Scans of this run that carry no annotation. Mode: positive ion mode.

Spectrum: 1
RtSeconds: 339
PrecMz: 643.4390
mz: [89.0551, 90.0596, 97.0946, 99.0777, 108.0799, 115.0741, 117.0853, 124.0798, 133.0827, 137.1049, 141.1593, 144.0725, 146.0901, 151.0915, 166.0857, 175.1323, 177.1108, 178.1137, 204.1520, 221.1357, 233.1763, 243.1603, 254.1419, 264.1631, 291.2166, 313.3109, 596.4748, 639.4993, 640.4198, 640.5130, 641.4097, 641.5475, 641.5937, 641.7349, 641.9159, 643.4417]
intensity: [7, 1, 1, 2, 4, 1, 2, 4, 12, 1, 2, 2, 3, 1, 2, 4, 8, 4, 3, 4, 1, 2, 1, 1, 2, 2, 2, 2, 4, 10, 25, 1, 1, 15, 7, 100]

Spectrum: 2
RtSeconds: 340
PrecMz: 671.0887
mz: [89.0528, 117.0878, 133.0841, 166.0879, 177.1104, 210.1143, 314.2386, 331.1816, 401.2361, 407.1979, 423.3660, 465.2710, 510.3154, 616.5015, 663.4332, 667.4474, 667.5048, 667.7898, 668.1318, 668.4712, 668.5136, 668.9732, 669.0978, 669.4333, 669.4996, 671.0876]
intensity: [2, 2, 5, 4, 3, 4, 2, 2, 2, 2, 2, 2, 2, 2, 3, 4, 4, 6, 2, 2, 2, 2, 5, 15, 4, 100]

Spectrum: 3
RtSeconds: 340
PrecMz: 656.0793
mz: [89.0539, 115.0731, 117.0874, 133.0818, 137.0972, 144.0769, 155.1000, 166.0875, 175.1348, 177.1089, 186.1237, 188.1009, 210.1162, 221.1388, 227.1294, 233.1746, 244.1700, 276.1536, 313.3146, 383.2090, 389.2437, 401.2206, 484.3686, 505.3276, 639.4431, 639.5029, 649.0855, 653.4916, 653.5296, 653.9339, 654.4270, 656.0781]
intensity: [5, 4, 5, 6, 2, 4, 3, 2, 2, 4, 2, 3, 5, 2, 3, 4, 2, 3, 2, 3, 2, 6, 2, 2, 3, 3, 2, 2, 2, 3, 4, 100]

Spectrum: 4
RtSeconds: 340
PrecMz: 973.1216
mz: [87.0385, 89.0559, 117.0886, 133.0838, 155.1888, 175.1286, 177.1088, 188.1041, 221.1342, 232.1294, 314.2464, 446.3234, 939.6149, 940.1102, 961.6135, 962.1417, 962.6269, 968.6846, 969.6076, 969.6565, 970.1411, 970.6446, 970.8868, 971.1465, 971.3733, 973.1206]
intensity: [1, 1, 1, 2, 1, 2, 1, 1, 1, 1, 1, 1, 1, 1, 1, 1, 1, 1, 2, 2, 9, 10, 1, 6, 1, 100]

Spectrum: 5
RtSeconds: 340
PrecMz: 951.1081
mz: [89.0554, 133.0833, 166.0880, 177.1081, 265.1641, 336.2558, 917.6055, 918.1083, 939.6130, 947.5877, 947.6744, 948.1349, 948.6303, 949.1318, 951.1086]
intensity: [1, 1, 1, 1, 1, 1, 1, 2, 1, 1, 1, 8, 9, 7, 100]

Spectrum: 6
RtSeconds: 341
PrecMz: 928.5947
mz: [89.0557, 133.0823, 166.0892, 177.1105, 188.1037, 377.2174, 918.1096, 925.5626, 925.6349, 926.1166, 926.6135, 927.0003, 928.5941]
intensity: [1, 2, 1, 1, 1, 1, 1, 1, 1, 8, 8, 1, 100]

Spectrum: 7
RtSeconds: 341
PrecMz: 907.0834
mz: [133.0822, 177.1113, 904.0989, 904.6029, 905.0998, 905.5770, 907.0823]
intensity: [1, 2, 7, 7, 4, 2, 100]

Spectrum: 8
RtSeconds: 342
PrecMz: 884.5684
mz: [89.0538, 133.0831, 177.1105, 221.1376, 873.5736, 874.0791, 880.6001, 881.6165, 882.0899, 882.5917, 884.5677]
intensity: [1, 2, 1, 1, 1, 1, 1, 1, 9, 9, 100]

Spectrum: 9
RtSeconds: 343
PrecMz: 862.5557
mz: [89.0546, 133.0828, 166.0889, 177.1112, 188.1025, 243.1496, 265.1631, 851.5690, 852.0675, 859.5288, 860.0760, 860.5764, 862.5544]
intensity: [1, 2, 1, 1, 1, 1, 1, 1, 1, 1, 11, 12, 100]

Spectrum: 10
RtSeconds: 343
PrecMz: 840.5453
mz: [89.0552, 117.0870, 133.0819, 155.0991, 177.1082, 188.1052, 210.1157, 221.1362, 265.1644, 341.3409, 829.5569, 836.5801, 837.5336, 837.5772, 838.0627, 838.5679, 840.5417]
intensity: [2, 1, 2, 1, 2, 1, 1, 1, 1, 1, 1, 2, 1, 1, 8, 9, 100]

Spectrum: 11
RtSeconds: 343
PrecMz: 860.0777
mz: [87.0385, 89.0548, 117.0875, 133.0817, 134.0856, 144.0756, 166.0883, 177.1082, 188.1025, 210.1130, 221.1391, 265.1613, 276.1564, 377.2107, 829.5509, 833.4888, 851.5666, 852.0647, 853.0746, 856.5557, 857.5092, 857.6111, 858.0798, 860.0787]
intensity: [6, 11, 8, 15, 3, 6, 11, 12, 6, 5, 7, 4, 4, 4, 6, 3, 8, 3, 3, 3, 6, 11, 3, 100]

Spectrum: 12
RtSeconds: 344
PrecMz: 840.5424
mz: [89.0543, 133.0830, 177.1097, 188.1013, 221.1384, 341.3427, 808.5405, 829.5530, 836.5753, 837.5328, 837.5782, 838.0635, 838.5644, 840.5417]
intensity: [1, 1, 1, 1, 1, 1, 1, 1, 1, 1, 1, 11, 10, 100]

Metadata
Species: Homo sapiens
Acquired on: maXis
This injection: material: skin; clinical group: healthy
Title: DrugMetabolism
Repository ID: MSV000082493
